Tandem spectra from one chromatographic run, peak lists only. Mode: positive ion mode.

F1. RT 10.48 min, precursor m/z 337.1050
strong at m/z 337.105.
weak at m/z 335.213	335.293	320.222	151.088	168.067	249.142	324.195	222.139	201.005	151.071	111.083	211.088	162.097	167.057	180.971	331.951	181.081	300.219	189.007	335.170	276.093.

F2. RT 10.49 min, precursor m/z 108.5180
strong at m/z 87.004	96.008	98.011	95.012	106.012	104.991.
weak at m/z 89.009.

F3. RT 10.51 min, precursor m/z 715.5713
strong at m/z 385.276	386.280.
weak at m/z 143.014	713.509	387.266	553.422	527.403	526.412	526.907	144.011	540.398	186.074	353.273	525.910	311.204	134.995	213.119	433.224	230.093	381.317	207.173	145.012	225.151	381.238	382.241	465.388	367.219	525.403	193.121	201.040	382.313	284.182	633.943	425.195	554.428	114.955.

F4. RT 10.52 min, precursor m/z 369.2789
strong at m/z 369.282	335.260	359.283	344.260.
weak at m/z 367.266	367.212	344.771	214.834	111.050	160.132	93.076	355.933	221.152	197.104	344.206	285.188	101.056	240.191	305.166	349.430	170.998	327.264	204.002	189.110	132.965	285.068	295.142	335.746	336.266	343.904	345.784	242.133	354.055	117.095	196.996	243.141.

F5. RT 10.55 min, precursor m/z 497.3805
strong at m/z 497.381.
weak at m/z 495.349	368.287	475.400	136.009	166.092	368.790	97.108	464.094	495.819	153.002	248.255	258.969	478.487	485.386	287.148	490.404	223.116	256.074	361.770	477.413	146.974	329.172	337.113	173.016	243.163	347.246	167.018	437.217	138.907	354.255	239.078	335.270	487.404	90.045	139.148.

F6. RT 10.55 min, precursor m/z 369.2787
strong at m/z 369.280	359.283	335.263	344.269	344.770	367.272	221.148.
weak at m/z 346.283	367.223	251.154	285.015	188.127	179.093	235.131	360.011	274.179	333.102	212.148	345.267	175.027	187.000	233.142	257.031	179.118	326.260	200.153	99.082	201.041	262.130	326.750	203.145	211.093	213.073	268.924	276.143	299.063.

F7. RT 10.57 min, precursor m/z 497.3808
strong at m/z 497.383.
weak at m/z 368.295	494.428	343.249	495.335	369.299	494.395	229.084	233.856	475.396	475.761	449.893	307.019	227.085	409.110	111.045	476.398	423.476	345.686	363.966	157.043	215.059	475.298	115.008	83.083	365.107	495.410	322.228	337.243	232.073	252.151	285.123	383.306	429.145	471.144	477.398.

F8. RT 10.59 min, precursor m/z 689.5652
strong at m/z 523.414	524.413	331.300	523.914	354.288	524.917	525.409	355.288	313.292	366.771	687.471	353.293	353.264	525.911	145.013.
weak at m/z 192.984	522.419	522.907	223.098	260.957	268.999	388.225	117.076	238.964	367.266	687.421	356.279	361.282	376.775	170.053	209.092	357.286	566.223	375.779	686.460	267.001.

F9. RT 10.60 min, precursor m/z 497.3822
strong at m/z 497.381.
weak at m/z 359.276	335.253	405.266	477.412	243.943	476.427	331.242	78.004	283.283	475.367	350.772	221.075	291.251	314.253	334.756	457.347	456.557	225.115	297.108	495.442	227.235	368.295	463.358	495.807	187.106	373.249	181.123	186.045	210.882	258.925	371.244	382.243	111.079	125.020	199.128.

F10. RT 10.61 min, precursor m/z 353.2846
strong at m/z 353.284	331.302	332.306	349.315.
weak at m/z 313.294	131.088	117.072	95.017	77.006	75.027	350.317	163.116	314.300	135.085	107.053	89.042	351.287	113.078	331.220	99.063	132.088	121.069	145.105	79.021	351.206.

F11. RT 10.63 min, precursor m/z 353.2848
strong at m/z 353.285	331.303.
weak at m/z 313.293	349.313	332.306	95.015	117.073	131.089	75.026	77.005	93.037	147.087	113.078	314.295	149.101	350.324	331.213	351.284	135.084	111.117	99.065	333.308	163.117.

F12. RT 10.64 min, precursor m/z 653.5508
strong at m/z 323.256	324.259.
weak at m/z 325.257	353.280	235.209	326.278	485.897	330.255	485.381	651.356	485.876	335.268	123.041	351.288	331.175	344.776	115.050	201.027	322.280	326.977	483.355	171.013	353.248	651.096	651.523	339.220	136.119	506.444	637.531	367.264	515.435	615.130	177.056	351.921	476.852	351.219.

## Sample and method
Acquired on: maXis
Run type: blank
Study: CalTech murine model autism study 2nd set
